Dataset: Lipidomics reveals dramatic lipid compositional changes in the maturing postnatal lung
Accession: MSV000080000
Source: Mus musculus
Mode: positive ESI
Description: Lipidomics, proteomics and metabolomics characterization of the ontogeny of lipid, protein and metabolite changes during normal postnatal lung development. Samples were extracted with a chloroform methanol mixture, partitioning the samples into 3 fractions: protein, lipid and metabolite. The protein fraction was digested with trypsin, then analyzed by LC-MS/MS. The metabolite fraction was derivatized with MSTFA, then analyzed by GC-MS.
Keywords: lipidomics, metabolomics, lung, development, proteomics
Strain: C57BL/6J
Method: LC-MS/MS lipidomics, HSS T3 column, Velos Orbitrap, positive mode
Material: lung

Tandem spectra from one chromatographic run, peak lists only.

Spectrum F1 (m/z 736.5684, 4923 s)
184.072 = 100
185.075 = 25
186.076 = 10

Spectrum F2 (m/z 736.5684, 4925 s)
183.967 = 100
185.081 = 36
186.019 = 14
595.531 = 6
663.458 = 14
678.593 = 8
701.576 = 7
718.520 = 15
719.499 = 11

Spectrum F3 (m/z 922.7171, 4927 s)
311.264 = 10
313.208 = 6
339.281 = 4
575.598 = 24
576.596 = 8
577.495 = 100
601.568 = 23
623.527 = 28
625.558 = 20
627.628 = 4
649.542 = 36
837.704 = 43
863.807 = 5
887.798 = 7
904.911 = 10
905.786 = 92

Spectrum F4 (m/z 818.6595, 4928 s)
183.995 = 100
184.985 = 13
186.117 = 4
664.533 = 7
678.676 = 9
759.590 = 5
760.631 = 10
761.663 = 9
776.671 = 11
783.641 = 4
801.633 = 23
802.791 = 14

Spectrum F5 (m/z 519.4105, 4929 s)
253.125 = 8
269.210 = 8
271.139 = 8
311.099 = 8
349.288 = 8
387.262 = 12
401.322 = 9
425.322 = 8
443.323 = 8
445.230 = 16
457.402 = 8
459.365 = 33
461.348 = 25
473.404 = 13
475.408 = 11
476.334 = 16
484.276 = 7
501.452 = 100
502.441 = 46
503.410 = 13
510.835 = 24
519.415 = 93

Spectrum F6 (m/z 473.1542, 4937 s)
103.075 = 10
116.967 = 18
167.153 = 4
195.035 = 100
237.081 = 36
361.152 = 14
417.216 = 25

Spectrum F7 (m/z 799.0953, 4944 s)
184.096 = 37
407.467 = 8
410.902 = 11
414.311 = 10
429.141 = 9
525.658 = 11
545.418 = 12
547.460 = 19
605.401 = 11
616.868 = 8
657.568 = 100
658.637 = 42
681.753 = 15
725.544 = 8
739.654 = 79
740.617 = 29
741.671 = 35
755.590 = 84
756.588 = 44
781.119 = 62
782.047 = 23
782.704 = 7

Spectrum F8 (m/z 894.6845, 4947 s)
183.951 = 22
549.527 = 24
575.489 = 20
597.652 = 4
599.651 = 9
621.541 = 8
623.614 = 5
709.660 = 9
711.626 = 19
712.493 = 5
809.720 = 13
834.607 = 11
835.590 = 100
836.638 = 12
876.451 = 5
877.636 = 33

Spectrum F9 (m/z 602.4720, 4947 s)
95.085 = 86
97.100 = 48
100.112 = 100
109.100 = 78
121.100 = 59
123.080 = 52
123.116 = 56
124.034 = 33
124.879 = 29
135.116 = 39
156.142 = 34
224.993 = 37
245.199 = 33
272.200 = 38
364.321 = 42
398.457 = 44
399.217 = 31
467.145 = 41
584.269 = 41

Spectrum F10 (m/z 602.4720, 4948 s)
142.053 = 10
156.035 = 23
265.302 = 12
267.311 = 9
319.271 = 9
345.206 = 12
399.483 = 9
446.986 = 9
459.119 = 10
508.389 = 11
514.184 = 14
542.438 = 27
543.215 = 15
544.278 = 38
545.504 = 9
556.453 = 10
558.842 = 12
560.568 = 11
566.675 = 22
567.473 = 9
584.350 = 100
585.371 = 98

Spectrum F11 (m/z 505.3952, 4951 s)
209.115 = 4
211.090 = 6
221.179 = 9
269.072 = 10
315.255 = 5
359.291 = 5
364.399 = 14
370.283 = 8
420.991 = 5
429.303 = 6
443.426 = 7
444.382 = 8
445.433 = 33
446.694 = 12
447.394 = 22
451.535 = 6
459.488 = 5
469.557 = 8
470.418 = 8
487.452 = 100
488.389 = 45
489.332 = 9

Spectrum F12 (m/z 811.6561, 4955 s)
184.002 = 100
184.924 = 6
628.526 = 6
751.476 = 5
752.591 = 38
753.533 = 14
793.598 = 18

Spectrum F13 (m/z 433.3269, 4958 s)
98.984 = 100
149.022 = 28
208.952 = 19
210.948 = 28
320.916 = 5

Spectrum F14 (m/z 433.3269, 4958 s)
99.066 = 18
127.054 = 67
141.056 = 49
148.939 = 19
208.838 = 7
210.911 = 8
239.159 = 6
275.109 = 99
289.056 = 100
293.147 = 25
307.154 = 27
318.764 = 6
320.832 = 91
322.057 = 7
322.844 = 83
373.057 = 10
375.342 = 5
376.272 = 5
414.719 = 5
415.402 = 31
416.345 = 20
424.838 = 5

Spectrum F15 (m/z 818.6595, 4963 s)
184.032 = 100
185.048 = 7
663.485 = 8
677.547 = 14
760.712 = 5
775.576 = 7
800.646 = 11
801.666 = 5

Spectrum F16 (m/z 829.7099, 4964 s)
183.982 = 100
573.539 = 5
688.672 = 12
769.652 = 7
770.619 = 16
771.626 = 6
811.681 = 38

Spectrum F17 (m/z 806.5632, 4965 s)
184.021 = 100
392.301 = 4
446.375 = 5
496.299 = 5
550.441 = 7
578.443 = 4
621.546 = 5
623.565 = 17
624.683 = 4
665.581 = 20
682.717 = 87
683.578 = 21
684.529 = 5
746.297 = 9
747.521 = 86
748.573 = 62
749.511 = 7
764.604 = 6
770.683 = 5
788.207 = 19
788.889 = 16
789.680 = 9

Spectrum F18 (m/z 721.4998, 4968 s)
183.977 = 100
185.017 = 21
386.362 = 5
431.387 = 8
475.656 = 6
479.164 = 12
493.315 = 8
497.447 = 8
533.593 = 5
537.699 = 15
547.909 = 6
597.422 = 27
605.581 = 5
623.579 = 7
636.325 = 6
647.541 = 16
661.590 = 21
663.502 = 8
677.934 = 5
685.546 = 5
703.621 = 53
704.463 = 12

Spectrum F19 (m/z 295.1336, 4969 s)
123.063 = 8
139.169 = 5
177.144 = 5
179.216 = 5
193.062 = 6
196.980 = 5
217.119 = 5
221.094 = 11
222.161 = 19
223.195 = 10
235.129 = 25
236.124 = 5
237.074 = 85
238.179 = 23
249.203 = 6
251.188 = 4
252.211 = 10
253.171 = 10
259.148 = 12
267.188 = 6
277.262 = 100
278.227 = 11

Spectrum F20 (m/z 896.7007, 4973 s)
184.092 = 53
311.232 = 5
549.547 = 5
551.503 = 100
575.548 = 28
577.619 = 13
597.537 = 13
599.639 = 23
601.639 = 7
623.458 = 35
625.615 = 7
811.637 = 11
836.717 = 8
837.615 = 21
838.704 = 7
861.848 = 8
878.544 = 11
879.731 = 95
880.536 = 6

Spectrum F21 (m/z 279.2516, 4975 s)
98.096 = 11
110.096 = 8
124.111 = 84
138.127 = 36
139.122 = 30
141.138 = 6
149.022 = 8
150.127 = 40
153.138 = 24
164.142 = 100
165.137 = 8
167.153 = 8
178.158 = 8
179.153 = 15
190.157 = 7
196.180 = 7
207.184 = 58
221.200 = 6
222.195 = 53
236.210 = 75
262.226 = 21
279.255 = 81

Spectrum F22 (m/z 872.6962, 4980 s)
183.955 = 85
185.036 = 8
551.489 = 27
573.445 = 14
575.476 = 51
577.499 = 11
599.478 = 53
601.563 = 13
687.728 = 7
837.691 = 11
854.799 = 17
855.727 = 100

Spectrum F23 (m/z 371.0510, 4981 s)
128.972 = 13
147.058 = 5
194.942 = 23
241.170 = 16
253.051 = 5
259.107 = 39
268.333 = 6
269.052 = 5
294.940 = 12
297.217 = 4
311.095 = 13
312.039 = 4
328.943 = 100
335.229 = 4
353.180 = 48
354.225 = 5
355.046 = 43

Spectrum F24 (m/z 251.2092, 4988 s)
123.158 = 6
124.144 = 15
139.150 = 22
140.101 = 6
152.136 = 6
153.139 = 13
154.106 = 100
178.190 = 4
179.156 = 21
180.206 = 10
191.106 = 34
192.161 = 11
193.160 = 34
194.163 = 43
195.164 = 5
208.249 = 5
209.170 = 8
215.213 = 7
233.160 = 56
234.190 = 21

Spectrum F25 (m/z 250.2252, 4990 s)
138.037 = 100
138.878 = 5
140.110 = 19
153.073 = 36
178.171 = 64
179.071 = 34
179.784 = 5
190.134 = 39
191.167 = 6
192.199 = 5
193.135 = 46
222.177 = 4
232.127 = 8
233.148 = 13

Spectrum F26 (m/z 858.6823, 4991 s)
183.978 = 100
184.789 = 8
196.178 = 9
580.419 = 4
594.570 = 10
601.453 = 10
602.440 = 8
675.617 = 6
717.736 = 12
728.536 = 4
798.607 = 18
799.524 = 37
800.537 = 11
840.273 = 15
840.914 = 23
841.824 = 5

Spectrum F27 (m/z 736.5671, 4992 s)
184.072 = 100
185.075 = 24
186.076 = 11

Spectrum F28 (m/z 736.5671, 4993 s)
183.980 = 100
184.968 = 27
185.997 = 9
479.336 = 4
663.467 = 11
701.500 = 7
718.687 = 15
719.563 = 5

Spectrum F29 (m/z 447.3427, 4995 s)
85.090 = 17
99.092 = 15
141.085 = 68
148.987 = 6
289.080 = 100
307.240 = 25

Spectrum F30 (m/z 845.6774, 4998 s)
183.968 = 100
184.936 = 15
827.720 = 16
828.756 = 8

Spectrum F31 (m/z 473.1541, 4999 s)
103.075 = 7
116.967 = 16
195.034 = 100
237.081 = 41
361.153 = 11
417.216 = 20

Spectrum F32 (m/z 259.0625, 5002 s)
133.109 = 10
137.151 = 13
139.086 = 9
151.101 = 16
152.125 = 9
161.123 = 18
175.083 = 23
177.138 = 14
185.228 = 10
189.236 = 8
197.132 = 12
199.174 = 46
200.101 = 10
202.056 = 17
203.130 = 18
204.022 = 13
213.032 = 12
217.219 = 12
225.265 = 12
231.139 = 22
241.035 = 57
242.072 = 100

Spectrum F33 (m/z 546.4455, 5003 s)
156.172 = 9
307.126 = 4
326.323 = 5
415.275 = 4
447.393 = 83
461.777 = 7
472.448 = 6
473.413 = 5
475.369 = 4
486.368 = 5
487.493 = 11
488.540 = 18
489.364 = 7
502.066 = 5
505.850 = 5
509.184 = 4
510.187 = 7
511.242 = 4
512.206 = 6
528.365 = 56
529.425 = 100
530.383 = 6

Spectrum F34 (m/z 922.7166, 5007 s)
311.216 = 7
313.280 = 5
575.535 = 20
576.580 = 13
577.517 = 100
599.500 = 5
601.618 = 15
603.568 = 6
623.559 = 20
625.531 = 23
649.500 = 28
837.659 = 67
838.647 = 4
863.725 = 7
887.736 = 9
904.680 = 8
905.749 = 79

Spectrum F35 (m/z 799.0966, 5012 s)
183.985 = 84
409.246 = 12
429.098 = 14
524.667 = 19
525.578 = 13
547.568 = 20
607.882 = 20
635.363 = 14
657.663 = 72
658.623 = 31
669.385 = 14
675.648 = 16
738.564 = 14
739.538 = 100
740.629 = 52
741.514 = 26
755.553 = 88
756.545 = 26
763.585 = 19
780.715 = 56
781.645 = 80
782.575 = 21

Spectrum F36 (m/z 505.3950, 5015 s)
213.185 = 6
285.301 = 8
311.230 = 6
315.229 = 6
335.186 = 7
349.328 = 10
377.228 = 7
391.308 = 8
411.389 = 8
417.242 = 17
429.351 = 6
444.234 = 6
445.330 = 33
446.436 = 21
447.371 = 29
459.507 = 7
469.301 = 15
475.531 = 14
487.408 = 100
488.303 = 36
489.365 = 13
496.909 = 6

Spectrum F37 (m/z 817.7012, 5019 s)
183.980 = 100
184.953 = 17
186.007 = 7
677.618 = 5
774.469 = 5
775.576 = 4
799.702 = 24

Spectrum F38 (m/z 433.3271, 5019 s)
98.984 = 100
149.022 = 28
208.951 = 11
210.948 = 13

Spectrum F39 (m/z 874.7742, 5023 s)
184.067 = 11
551.588 = 12
575.474 = 83
576.524 = 6
577.520 = 72
601.491 = 100
603.550 = 9
689.679 = 5
733.713 = 7
839.890 = 10
856.768 = 12
857.775 = 82

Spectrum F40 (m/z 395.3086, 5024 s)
122.980 = 6
135.160 = 5
151.139 = 5
193.131 = 8
205.807 = 5
207.175 = 6
239.194 = 7
297.268 = 9
307.268 = 8
321.247 = 11
322.264 = 5
333.337 = 9
335.226 = 30
337.190 = 13
338.228 = 5
339.222 = 6
349.293 = 8
351.282 = 7
352.301 = 7
359.244 = 13
377.333 = 100
378.337 = 11

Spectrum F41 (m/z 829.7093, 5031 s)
183.970 = 100
573.467 = 5
688.699 = 7
769.580 = 5
770.622 = 19
771.610 = 7
811.722 = 39

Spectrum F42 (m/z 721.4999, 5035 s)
184.049 = 100
184.969 = 6
340.994 = 10
363.283 = 6
463.560 = 6
475.383 = 6
479.532 = 7
483.400 = 18
523.388 = 6
533.527 = 10
537.543 = 19
580.572 = 6
595.314 = 6
597.569 = 36
605.780 = 8
619.315 = 14
647.325 = 14
661.524 = 20
663.640 = 15
685.318 = 8
703.460 = 51
704.674 = 20

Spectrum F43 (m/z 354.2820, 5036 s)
103.045 = 100
175.032 = 63
336.417 = 7
337.184 = 29

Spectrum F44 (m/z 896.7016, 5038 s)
184.026 = 51
311.282 = 7
549.565 = 4
550.847 = 6
551.502 = 73
552.251 = 5
575.526 = 22
577.635 = 11
597.635 = 10
599.527 = 27
601.553 = 6
623.539 = 29
625.831 = 4
811.709 = 12
836.903 = 7
837.641 = 15
838.699 = 10
861.827 = 10
878.756 = 7
879.756 = 100

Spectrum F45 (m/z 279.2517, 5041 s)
98.096 = 9
110.096 = 7
113.107 = 6
124.111 = 86
138.127 = 41
139.122 = 31
141.138 = 6
149.022 = 10
150.127 = 39
153.137 = 28
164.142 = 100
165.137 = 10
167.153 = 8
178.158 = 8
179.153 = 16
190.157 = 7
207.184 = 60
221.200 = 6
222.195 = 59
236.210 = 76
262.226 = 22
279.255 = 89

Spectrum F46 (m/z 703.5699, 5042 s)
184.028 = 100
339.368 = 5
364.213 = 17
365.248 = 14
685.659 = 17
686.614 = 5

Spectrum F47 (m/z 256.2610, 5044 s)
128.068 = 18
142.159 = 8
152.136 = 11
153.156 = 7
154.070 = 10
156.138 = 7
178.074 = 5
183.960 = 6
196.041 = 100
197.162 = 7
198.098 = 19
199.214 = 7
200.173 = 7
209.247 = 4
210.204 = 8
211.166 = 8
214.160 = 34
220.137 = 15
228.206 = 10
238.128 = 58
239.043 = 21

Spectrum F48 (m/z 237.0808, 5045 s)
116.967 = 61
117.970 = 27
134.978 = 5
178.121 = 5
195.035 = 46
196.038 = 100

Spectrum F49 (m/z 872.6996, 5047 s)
184.004 = 100
185.053 = 8
551.493 = 28
573.473 = 14
575.525 = 56
577.553 = 12
599.537 = 58
601.552 = 9
627.422 = 5
687.648 = 4
837.716 = 9
854.698 = 15
855.768 = 100

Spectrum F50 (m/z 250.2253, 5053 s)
138.060 = 100
140.067 = 19
153.078 = 30
178.139 = 54
179.160 = 28
190.164 = 30
191.097 = 5
193.198 = 46
208.113 = 5
232.180 = 9
233.181 = 10

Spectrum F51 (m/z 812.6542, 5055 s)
183.976 = 100
185.051 = 8
627.623 = 9
629.586 = 7
671.542 = 11
728.630 = 9
752.677 = 8
753.646 = 28
754.582 = 14
769.497 = 6
794.766 = 21
795.620 = 5

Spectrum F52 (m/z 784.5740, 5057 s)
183.960 = 100
601.508 = 15
602.495 = 4
643.687 = 7
724.372 = 8
725.549 = 90
726.591 = 21
741.594 = 4
766.660 = 14
767.624 = 4

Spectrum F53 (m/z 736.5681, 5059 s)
184.072 = 100
185.075 = 25
186.076 = 11

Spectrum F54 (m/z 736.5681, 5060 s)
184.019 = 100
185.022 = 32
186.035 = 10
663.577 = 8
678.489 = 5
700.694 = 5
718.621 = 22
719.555 = 11

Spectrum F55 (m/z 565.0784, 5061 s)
345.144 = 4
371.006 = 100
435.319 = 5
505.442 = 8
507.400 = 6
528.866 = 4
546.457 = 18
547.441 = 43
548.329 = 9

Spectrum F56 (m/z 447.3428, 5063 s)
99.083 = 16
141.029 = 67
148.994 = 4
289.030 = 100
307.132 = 32

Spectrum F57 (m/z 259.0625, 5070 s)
110.007 = 7
111.032 = 6
156.887 = 12
161.104 = 13
169.033 = 10
174.040 = 6
175.074 = 6
177.108 = 6
187.179 = 14
191.034 = 6
199.089 = 54
200.024 = 12
201.226 = 21
202.150 = 19
216.172 = 11
217.063 = 21
223.090 = 7
225.118 = 11
230.918 = 34
239.130 = 6
241.068 = 100
242.061 = 30

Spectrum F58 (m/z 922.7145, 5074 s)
293.213 = 4
311.252 = 7
313.302 = 5
575.696 = 21
576.592 = 13
577.512 = 100
601.561 = 27
603.608 = 8
623.606 = 18
625.541 = 15
649.633 = 36
837.753 = 73
863.704 = 7
887.809 = 6
904.874 = 11
905.766 = 83

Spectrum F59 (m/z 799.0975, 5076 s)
183.992 = 100
481.476 = 11
524.524 = 13
599.524 = 10
605.342 = 13
656.610 = 10
657.696 = 63
658.651 = 44
676.806 = 13
682.145 = 12
711.542 = 11
725.621 = 15
739.485 = 89
740.783 = 64
741.595 = 15
755.618 = 71
756.599 = 55
763.794 = 14
766.560 = 12
780.693 = 38
781.700 = 82
782.740 = 12

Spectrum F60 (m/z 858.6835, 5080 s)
183.956 = 100
196.131 = 5
587.880 = 5
602.444 = 11
717.738 = 12
735.821 = 4
770.094 = 6
773.611 = 5
798.828 = 7
799.515 = 42
800.568 = 6
823.931 = 4
840.122 = 6
840.892 = 25
841.810 = 10

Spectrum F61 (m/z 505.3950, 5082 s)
269.274 = 7
283.039 = 6
290.304 = 7
305.062 = 11
311.136 = 7
364.326 = 7
387.249 = 8
389.174 = 7
417.134 = 8
431.332 = 10
445.346 = 19
446.344 = 12
447.182 = 28
448.390 = 11
449.245 = 11
459.435 = 8
469.171 = 10
470.426 = 8
475.225 = 8
487.365 = 100
488.341 = 30
489.401 = 10

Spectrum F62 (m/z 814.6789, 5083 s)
184.012 = 100
185.037 = 14
673.556 = 8
729.555 = 4
756.632 = 5
771.598 = 7
796.664 = 31

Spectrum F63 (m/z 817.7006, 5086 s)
184.006 = 100
185.039 = 15
186.001 = 5
676.612 = 6
759.612 = 5
774.687 = 5
799.714 = 25
